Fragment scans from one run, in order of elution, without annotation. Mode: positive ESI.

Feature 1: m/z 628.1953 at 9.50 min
223.0638 46
225.0441 21
281.0514 12
285.0107 24
299.0631 40
355.0709 100
356.0714 34
357.0692 19
359.0290 21
371.1026 21

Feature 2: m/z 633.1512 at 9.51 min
223.0638 7
225.0599 5
287.0098 5
299.0634 5
301.0607 5
355.0709 6
356.0712 8
357.0683 11
358.0698 5
633.1506 100

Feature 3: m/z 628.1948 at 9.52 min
223.0635 57
225.0458 22
285.0106 33
299.0628 42
300.0653 14
355.0702 100
356.0710 33
357.0683 21
359.0280 20
371.1020 19

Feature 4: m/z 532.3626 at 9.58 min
109.0995 4
133.0872 4
182.8972 4
184.8904 8
530.3806 4
532.3575 100

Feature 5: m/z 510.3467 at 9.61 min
138.9025 5
470.8605 5
510.3435 100

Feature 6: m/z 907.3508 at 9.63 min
886.3825 1
887.3832 1
907.3500 100

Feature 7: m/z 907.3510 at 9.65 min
466.3191 1
768.2887 1
886.3750 2
887.3651 1
907.3516 100

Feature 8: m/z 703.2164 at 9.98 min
223.0641 44
285.0113 24
299.0619 41
355.0714 100
356.0719 32
357.0656 26
359.0294 43
360.0274 16
371.1031 33
429.0904 21

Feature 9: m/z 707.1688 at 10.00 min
223.0644 6
285.0102 3
300.0680 3
355.0706 5
356.0708 5
357.0688 9
359.0305 3
361.0277 5
431.0860 4
707.1692 100

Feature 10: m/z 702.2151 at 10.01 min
223.0634 43
225.0444 19
285.0115 29
299.0624 46
341.0191 19
355.0701 100
356.0720 40
359.0287 37
371.1024 28
429.0888 27

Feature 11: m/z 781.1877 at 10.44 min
149.0468 5
299.0644 8
300.0646 6
301.0584 6
355.0704 19
356.0715 13
357.0675 16
373.0997 5
431.0888 6
781.1858 100

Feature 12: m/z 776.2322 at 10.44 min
223.0642 28
281.0518 20
285.0108 15
299.0629 44
355.0704 100
356.0696 39
357.0674 19
359.0304 36
371.1024 36
429.0918 24

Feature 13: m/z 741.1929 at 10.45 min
149.0450 22
167.0546 30
225.0446 22
239.0963 27
281.0497 28
299.0630 100
300.0627 22
355.0691 21
359.0297 41
415.0405 26

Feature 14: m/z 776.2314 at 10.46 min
223.0639 33
281.0530 18
285.0123 31
299.0624 48
355.0709 100
356.0714 33
357.0680 23
359.0290 32
371.1019 30
429.0886 22

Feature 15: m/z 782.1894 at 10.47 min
225.0452 4
301.0581 6
355.0733 6
356.0719 12
357.0668 9
358.0747 7
359.0686 4
373.1013 5
417.0323 4
782.1900 100

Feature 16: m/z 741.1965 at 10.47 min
167.0576 30
225.0413 26
239.0962 23
281.0520 39
299.0622 100
300.0620 26
344.9777 15
355.0701 19
359.0308 45
415.0363 18

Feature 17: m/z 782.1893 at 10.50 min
223.0642 10
284.8173 6
287.0074 6
299.0615 7
300.0607 7
355.0717 9
356.0736 12
357.0702 17
361.0251 9
782.1882 100

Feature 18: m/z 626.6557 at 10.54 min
190.9001 9
331.9602 5
413.9671 6
478.9909 5
541.0057 15
542.0154 8
559.0176 6
623.0333 100
624.0343 83
625.0368 7

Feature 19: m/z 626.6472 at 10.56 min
355.0679 5
415.9742 5
476.9973 7
477.9932 8
541.0087 20
542.0096 8
559.0161 7
623.0317 100
624.0369 75
625.0375 9

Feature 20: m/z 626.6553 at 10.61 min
223.0635 7
355.0707 11
478.9901 6
541.0137 16
542.0114 13
559.0232 6
623.0310 99
623.9742 7
624.0323 100
625.0296 8

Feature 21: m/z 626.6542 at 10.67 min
394.9843 6
475.9860 6
476.9985 10
477.9913 7
478.9971 8
541.0135 21
542.0141 11
623.0321 95
624.0328 100
625.0435 10

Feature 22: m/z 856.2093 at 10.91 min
223.0653 33
299.0634 38
355.0701 93
356.0716 59
357.0673 97
358.0726 30
361.0287 32
373.0987 28
431.0883 27
856.2106 100

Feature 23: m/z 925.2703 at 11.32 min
223.0641 18
299.0637 30
355.0713 100
356.0705 37
357.0687 26
359.0299 32
371.1016 45
372.1026 17
429.0892 37
430.0926 15

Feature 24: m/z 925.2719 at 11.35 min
223.0643 18
299.0631 31
355.0707 100
356.0718 41
357.0679 23
359.0311 40
371.1021 43
372.1024 15
429.0898 36
445.1224 17

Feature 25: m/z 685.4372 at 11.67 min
685.4366 100
685.5605 1

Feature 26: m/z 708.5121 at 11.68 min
439.1982 11
495.2665 95
496.2718 37
551.3275 97
552.3350 34
553.3349 9
607.3947 100
608.3956 22
663.4557 76
664.4598 30

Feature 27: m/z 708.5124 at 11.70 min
439.2057 14
495.2681 60
496.2708 25
551.3325 81
552.3325 25
607.3915 100
608.3958 26
663.4555 69
664.4553 40
665.4644 14

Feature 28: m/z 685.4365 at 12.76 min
90.9759 9
158.9632 12
162.9993 4
191.0310 6
209.0822 4
237.1126 3
243.9409 5
305.1406 4
347.1867 4
685.4373 100

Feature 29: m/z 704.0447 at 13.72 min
540.0178 7
602.0312 17
644.0089 100
645.0150 12

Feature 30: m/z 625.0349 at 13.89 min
477.9893 4
540.0065 11
622.0289 100
623.0317 19

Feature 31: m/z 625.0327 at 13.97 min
477.9902 4
540.0070 12
622.0293 100
623.0322 18

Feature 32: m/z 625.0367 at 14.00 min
477.9897 4
540.0071 11
622.0289 100
623.0316 19

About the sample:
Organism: Homo sapiens
Mass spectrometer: maXis
Sample: extract: ethanol-water (9:1); method: C18 reverse phase, positive ESI, Bruker maXis Impact HD; material: blood plasma; clinical group: HIV infection
Data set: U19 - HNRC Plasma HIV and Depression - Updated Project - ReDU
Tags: HNRC, Plasma, HIV, Depression
